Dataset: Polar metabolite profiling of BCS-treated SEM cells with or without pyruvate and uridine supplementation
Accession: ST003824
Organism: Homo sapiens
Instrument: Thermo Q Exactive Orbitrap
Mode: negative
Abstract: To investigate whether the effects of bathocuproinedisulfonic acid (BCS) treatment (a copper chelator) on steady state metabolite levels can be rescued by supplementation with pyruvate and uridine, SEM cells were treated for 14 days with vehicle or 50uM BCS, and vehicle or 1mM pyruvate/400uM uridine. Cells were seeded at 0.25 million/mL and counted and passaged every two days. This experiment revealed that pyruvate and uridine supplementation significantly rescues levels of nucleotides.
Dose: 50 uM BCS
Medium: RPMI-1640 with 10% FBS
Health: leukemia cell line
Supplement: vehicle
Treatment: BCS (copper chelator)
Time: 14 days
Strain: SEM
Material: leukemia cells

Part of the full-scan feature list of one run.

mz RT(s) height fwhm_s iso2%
334.125 596 6.9e4 12 -
123.056 596 6.1e4 6 -
307.064 598 1.3e6 10 -
155.000 598 1.1e6 18 -
251.023 598 4.5e5 6 -
508.054 598 3.3e5 9 -
197.057 598 1.8e5 10 -
171.066 598 1.5e5 168 -
166.040 598 8.3e4 34 -
267.072 598 7.8e4 13 -
122.033 598 6.7e4 12 -
133.087 598 6.7e4 12 -
156.996 598 6.4e4 12 -
459.065 598 6.2e4 12 -
154.047 598 6.2e4 13 -
354.072 599 1.9e5 8 -
675.072 599 1.0e6 8 13
197.977 599 2.1e5 18 -
546.098 599 2.0e5 11 -
858.140 599 1.8e5 9 -
191.010 599 1.7e5 6 -
678.076 599 1.7e5 7 -
153.990 599 1.4e5 16 -
187.097 599 1.1e5 164 -
236.036 599 8.8e4 10 -
558.066 599 7.7e4 11 -
319.040 599 7.4e4 10 -
197.914 599 6.9e4 6 -
341.975 599 6.7e4 10 -
370.023 599 6.5e4 7 -
189.052 599 6.0e4 12 -
473.080 600 1.7e5 12 -
566.980 600 1.2e5 5 -
489.074 600 6.8e4 11 -
564.111 600 6.3e4 12 -
306.065 601 1.7e5 10 -
193.035 601 1.1e5 9 -
154.004 601 1.0e5 9 -
161.036 601 1.0e5 43 -
286.050 601 8.3e4 9 -
260.071 601 7.9e4 8 -
125.024 601 7.5e4 12 -
146.017 601 7.1e4 16 -
436.054 601 6.4e4 13 -
537.015 601 6.4e4 5 -
371.019 602 1.6e5 8 -
218.030 602 4.9e5 46 -
192.988 602 1.4e5 10 -
426.041 602 9.7e4 6 -
100.988 602 9.5e4 13 -
248.983 602 7.8e4 9 -
446.033 602 7.7e4 9 -
423.058 602 6.8e4 12 -
408.032 602 6.6e4 9 -
386.978 602 6.6e4 7 -
431.076 603 5.6e5 16 6
697.054 603 1.5e5 9 -
365.084 603 7.9e4 9 -
89.024 604 1.2e6 27 -
71.014 604 5.3e5 10 -
475.066 604 4.9e5 13 -
127.999 604 3.1e5 30 -
191.028 604 2.1e5 6 -
191.010 604 1.8e5 9 -
197.995 604 1.6e5 6 -
385.015 604 1.5e5 9 -
198.060 604 9.4e4 42 -
323.015 604 8.8e4 9 -
298.047 604 8.6e4 19 -
246.023 604 8.4e4 16 -
213.001 604 6.9e4 9 -
191.089 604 6.7e4 10 -
112.988 605 4.7e5 10 -
136.040 605 2.3e5 164 -
147.023 605 2.1e5 6 -
116.035 605 1.0e5 93 -
102.028 605 9.2e4 12 -
389.030 605 8.4e4 10 -
190.949 605 8.1e4 9 -
142.051 605 8.1e4 10 -
146.982 605 7.8e4 7 -
177.004 605 7.3e4 6 -
602.135 605 7.2e4 15 -
131.071 605 6.8e4 33 -
339.057 606 1.6e5 12 -
585.077 606 7.6e4 5 -
409.099 606 7.0e4 21 -
130.022 607 1.3e6 10 -
83.014 607 1.1e6 12 -
164.056 607 6.8e5 21 -
166.044 607 1.8e5 21 -
129.024 607 1.4e5 9 -
413.066 607 1.1e5 16 -
92.021 607 1.0e5 92 -
141.092 607 6.1e4 35 -
148.994 607 6.1e4 16 -
584.124 608 1.4e5 14 -
457.056 608 6.4e4 12 -
598.036 608 6.4e4 9 -
152.980 608 2.8e5 25 -
